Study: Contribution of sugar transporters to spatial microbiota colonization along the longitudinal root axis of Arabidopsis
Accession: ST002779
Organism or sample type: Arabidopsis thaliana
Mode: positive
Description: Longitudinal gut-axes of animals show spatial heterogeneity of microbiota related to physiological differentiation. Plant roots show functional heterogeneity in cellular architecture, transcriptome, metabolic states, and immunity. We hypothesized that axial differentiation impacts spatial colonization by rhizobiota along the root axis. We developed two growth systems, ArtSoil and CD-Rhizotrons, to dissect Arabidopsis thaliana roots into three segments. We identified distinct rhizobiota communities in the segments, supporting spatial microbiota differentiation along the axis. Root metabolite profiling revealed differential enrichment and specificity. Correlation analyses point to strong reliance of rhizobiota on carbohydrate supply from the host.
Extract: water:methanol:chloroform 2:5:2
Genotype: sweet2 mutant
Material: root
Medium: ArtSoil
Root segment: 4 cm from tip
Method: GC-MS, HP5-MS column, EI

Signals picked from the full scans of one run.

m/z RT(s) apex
205.1 975 1.4e4
291.1 975 1.4e4
393.2 975 1.1e4
507.3 975 8.2e3
189.0 975 6.3e3
206.1 975 5.8e3
130.0 975 4.8e3
243.1 975 4.3e3
190.1 975 4.0e3
177.0 975 3.8e3
419.2 975 3.8e3
230.1 975 3.6e3
203.1 975 3.2e3
509.2 975 3.1e3
344.0 975 2.4e3
317.1 975 2.1e3
370.1 975 2.9e3
369.1 976 6.5e3
279.0 976 5.2e3
87.0 976 2.3e3
473.0 976 2.3e3
323.0 976 2.0e3
401.0 976 1.8e4
267.0 976 1.8e4
327.0 976 1.4e4
325.0 976 1.0e4
505.2 976 8.2e3
399.0 976 8.0e3
417.0 976 7.7e3
535.0 976 6.2e3
339.0 976 5.4e3
577.2 976 5.1e3
475.0 976 4.8e3
145.1 976 4.7e3
117.0 976 4.6e3
326.0 976 4.1e3
459.0 976 3.6e3
249.0 976 3.2e3
251.0 976 2.9e3
537.0 976 2.8e3
340.0 976 2.6e3
490.0 976 2.6e3
579.2 976 2.4e3
519.0 976 2.3e3
252.9 976 2.0e3
461.0 976 9.0e3
489.1 976 4.9e3
384.9 976 3.4e3
533.0 976 2.7e3
462.9 976 2.9e3
96.0 976 2.0e3
232.1 976 1.4e4
233.1 976 4.1e3
131.0 977 1.1e4
117.0 981 6.2e3
145.0 981 2.3e3
327.2 982 5.5e3
132.0 982 3.1e3
221.0 983 3.1e3
341.0 983 2.3e3
331.1 984 2.3e3
217.1 985 1.9e4
129.0 985 7.5e3
169.0 985 6.7e3
243.1 985 6.0e3
271.1 985 5.3e3
204.0 985 3.5e3
189.0 985 3.5e3
231.0 985 2.4e3
191.1 985 5.9e3
216.0 985 2.3e3
103.0 985 7.6e3
305.1 985 2.1e3
205.1 986 1.6e4
157.0 986 4.2e3
97.0 986 2.9e3
262.1 986 3.2e3
229.0 986 3.0e3
89.0 986 2.9e3
83.0 987 2.3e3
292.1 989 2.1e3
290.1 989 5.8e3
316.1 990 1.0e4
301.1 990 3.6e3
202.0 990 3.3e3
221.0 993 5.1e3
126.0 996 4.5e3
155.0 996 2.6e3
157.1 996 7.2e3
139.1 996 3.1e3
97.0 996 2.9e3
229.1 996 2.4e3
205.1 999 4.4e3
319.1 999 7.8e3
296.1 1001 2.1e3
355.0 1001 2.0e3
221.1 1001 1.2e4
295.1 1001 6.0e3
281.0 1001 5.4e3
369.1 1001 3.7e3
157.1 1002 9.8e3
139.1 1002 4.8e3
97.1 1002 3.9e3
229.1 1002 3.8e3
83.1 1002 2.8e3
143.0 1002 2.1e3
126.0 1002 6.0e3
155.1 1002 4.6e3
111.1 1002 3.2e3
218.1 1006 2.7e3
221.1 1007 7.0e3
111.1 1012 4.7e3
231.1 1012 2.2e3
234.1 1012 2.1e3
81.1 1012 1.8e4
67.0 1012 1.6e4
262.2 1012 1.3e4
96.1 1012 1.1e4
157.1 1012 9.6e3
109.1 1012 8.8e3
82.1 1012 8.7e3
135.1 1012 8.7e3
110.1 1012 7.8e3
178.1 1012 7.5e3
97.1 1012 7.3e3
121.0 1012 7.1e3
93.0 1012 6.9e3
68.1 1012 6.8e3
83.1 1012 6.4e3
136.1 1012 6.3e3
94.0 1012 6.0e3
123.1 1012 5.1e3
220.2 1012 5.1e3
155.0 1012 5.0e3
164.1 1012 4.9e3
229.1 1012 4.3e3
139.1 1012 4.1e3
124.1 1012 4.0e3
122.1 1012 3.9e3
151.1 1012 3.6e3
163.1 1012 3.6e3
138.1 1012 3.5e3
137.0 1012 3.3e3
159.0 1012 2.9e3
187.1 1012 2.8e3
177.0 1012 2.6e3
201.1 1012 2.5e3
352.3 1012 2.3e3
215.1 1012 2.0e3
213.1 1012 2.0e3
150.1 1012 8.8e3
219.1 1012 2.1e3
179.1 1012 2.1e3
169.0 1013 2.1e3
145.1 1014 1.1e4
132.0 1014 6.4e3
222.2 1014 5.2e3
98.1 1014 5.2e3
84.0 1014 5.1e3
199.1 1014 5.1e3
264.2 1014 4.6e3
130.0 1014 4.3e3
185.0 1014 3.8e3
180.1 1014 3.6e3
116.0 1014 2.8e3
152.0 1014 2.4e3
354.3 1014 2.4e3
146.1 1014 2.8e3
314.3 1014 1.7e4
160.1 1015 3.3e3
95.1 1015 1.8e4
93.1 1015 1.5e4
107.1 1015 1.1e4
80.1 1015 1.1e4
135.1 1015 9.7e3
94.1 1015 9.6e3
121.1 1015 9.5e3
105.0 1015 6.3e3
119.0 1015 5.5e3
173.1 1015 4.5e3
150.1 1015 4.4e3
163.1 1015 4.3e3
92.0 1015 2.9e3
164.1 1015 2.5e3
120.0 1015 2.4e3
162.1 1015 2.2e3
175.0 1015 2.1e3
108.1 1015 1.5e4
335.2 1015 1.1e4
149.1 1015 1.1e4
131.0 1015 9.6e3
91.1 1015 9.2e3
122.1 1015 6.4e3
136.1 1015 5.9e3
350.2 1015 2.9e3
106.0 1015 2.9e3
143.0 1015 2.4e3
177.0 1015 2.4e3
161.0 1015 2.2e3
103.0 1018 5.6e3
